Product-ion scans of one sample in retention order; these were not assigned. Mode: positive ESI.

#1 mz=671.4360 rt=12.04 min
```
1) 671.429/9999
2) 659.004/1355
3) 653.634/1215
4) 609.386/1355
5) 583.267/1028
6) 529.213/1449
7) 527.295/1075
8) 470.244/1122
9) 454.235/3551
10) 429.269/1122
11) 378.131/1215
12) 368.178/1168
13) 365.235/1075
14) 302.104/1075
15) 244.166/1075
16) 223.156/1122
17) 147.118/1308
18) 103.081/1402
```

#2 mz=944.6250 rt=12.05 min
```
1) 928.521/1277
2) 927.680/1838
3) 907.971/4493
4) 860.969/1327
5) 727.499/1225
6) 709.389/2502
7) 696.053/1430
8) 695.285/1174
9) 645.861/1277
10) 601.336/2948
11) 407.210/1174
12) 331.195/4391
13) 313.169/1277
14) 287.117/1532
15) 228.204/1532
16) 227.209/2891
17) 227.199/9999
18) 133.096/1532
```

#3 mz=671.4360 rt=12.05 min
```
1) 671.444/9999
2) 663.410/434
3) 656.389/421
4) 654.392/316
5) 631.381/316
6) 625.384/684
7) 612.348/355
8) 596.342/303
9) 422.111/342
10) 383.069/316
11) 367.191/316
12) 331.291/448
13) 303.131/290
14) 251.183/329
15) 208.138/303
16) 157.125/329
17) 133.092/316
18) 81.033/355
```

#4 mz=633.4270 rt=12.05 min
```
1) 633.436/9999
2) 615.623/2221
3) 607.382/1681
4) 596.459/1321
5) 588.385/2582
6) 576.484/1441
7) 507.177/1501
8) 487.062/1681
9) 464.187/2161
10) 454.389/1681
11) 453.374/1381
12) 450.426/1441
13) 449.216/1321
14) 379.243/1501
15) 216.917/1501
16) 157.103/1261
17) 140.071/1862
18) 103.034/2102
```

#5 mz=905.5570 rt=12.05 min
```
1) 905.546/9999
2) 887.739/202
3) 861.026/177
4) 852.465/219
5) 847.468/160
6) 846.939/185
7) 803.213/202
8) 783.967/328
9) 693.801/177
10) 690.552/202
11) 669.756/160
12) 660.092/278
13) 637.443/160
14) 457.704/253
15) 449.221/194
16) 421.366/202
17) 348.229/194
18) 307.215/177
```

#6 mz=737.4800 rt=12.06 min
```
1) 737.470/9999
2) 660.079/1725
3) 656.933/1658
4) 598.441/3315
5) 597.489/5505
6) 581.303/1459
7) 577.358/2454
8) 563.339/1592
9) 503.333/1592
10) 500.833/1923
11) 448.213/2719
12) 441.322/1857
13) 427.134/1658
14) 369.118/1393
15) 367.180/1525
16) 336.326/1393
17) 168.942/1923
18) 140.075/1923
```

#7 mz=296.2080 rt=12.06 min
```
1) 296.209/9999
2) 281.054/1074
3) 252.084/882
4) 239.172/2073
5) 225.150/921
6) 225.141/921
7) 218.042/921
8) 214.117/921
9) 179.072/959
10) 176.152/1036
11) 157.107/1266
12) 149.068/1189
13) 131.086/1113
14) 116.995/1343
15) 100.075/998
16) 81.070/1650
17) 79.061/1804
18) 67.055/921
```

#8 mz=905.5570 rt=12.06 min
```
1) 905.548/9999
2) 903.558/207
3) 821.574/133
4) 821.503/138
5) 760.966/267
6) 733.853/193
7) 693.945/128
8) 683.251/104
9) 627.811/99
10) 611.836/99
11) 603.533/118
12) 582.696/286
13) 497.411/99
14) 486.240/237
15) 416.318/148
16) 355.072/163
17) 345.188/99
18) 249.178/232
```

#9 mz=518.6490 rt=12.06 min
```
1) 474.333/4445
2) 474.306/2222
3) 459.391/1851
4) 418.263/9999
5) 418.245/2924
6) 412.059/2593
7) 404.248/6963
8) 400.414/2666
9) 391.239/1629
10) 362.193/5037
11) 323.221/1778
12) 318.223/2961
13) 305.221/2074
14) 281.058/1925
15) 241.101/2295
16) 236.138/1555
17) 211.999/1555
18) 201.078/1555
```

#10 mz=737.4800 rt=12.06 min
```
1) 737.481/9999
2) 724.655/984
3) 723.463/787
4) 697.316/787
5) 697.180/866
6) 687.923/1103
7) 682.792/827
8) 620.470/748
9) 540.146/748
10) 524.472/787
11) 419.106/1063
12) 377.187/748
13) 364.142/827
14) 349.190/945
15) 312.130/787
16) 285.833/748
17) 239.063/827
18) 164.010/787
```

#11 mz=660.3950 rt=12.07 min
```
1) 621.414/4238
2) 620.338/5255
3) 617.392/4238
4) 589.358/4917
5) 576.170/4069
6) 566.646/4238
7) 519.661/5086
8) 501.108/4238
9) 492.297/9941
10) 470.363/4748
11) 464.036/9999
12) 455.332/6272
13) 387.203/6610
14) 383.066/6783
15) 357.209/5424
16) 313.272/4575
17) 309.931/4748
18) 122.873/6610
```

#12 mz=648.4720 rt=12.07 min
```
1) 648.475/9999
2) 631.394/934
3) 605.907/1437
4) 601.511/934
5) 600.405/862
6) 544.078/1113
7) 489.699/1006
8) 486.201/1077
9) 479.243/754
10) 450.364/934
11) 449.216/969
12) 396.239/898
13) 364.293/754
14) 344.031/790
15) 310.146/754
16) 229.125/1293
17) 164.007/862
18) 109.065/754
```

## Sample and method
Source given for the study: cover crops
Study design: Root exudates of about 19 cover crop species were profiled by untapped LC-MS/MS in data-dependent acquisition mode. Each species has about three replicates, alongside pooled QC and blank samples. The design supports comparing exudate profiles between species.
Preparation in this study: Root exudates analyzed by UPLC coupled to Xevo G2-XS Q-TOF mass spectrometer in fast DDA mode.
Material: root exudate
Data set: CoverCrop RootExudates LCMS/MS DDA
Tags: cover crops
MassIVE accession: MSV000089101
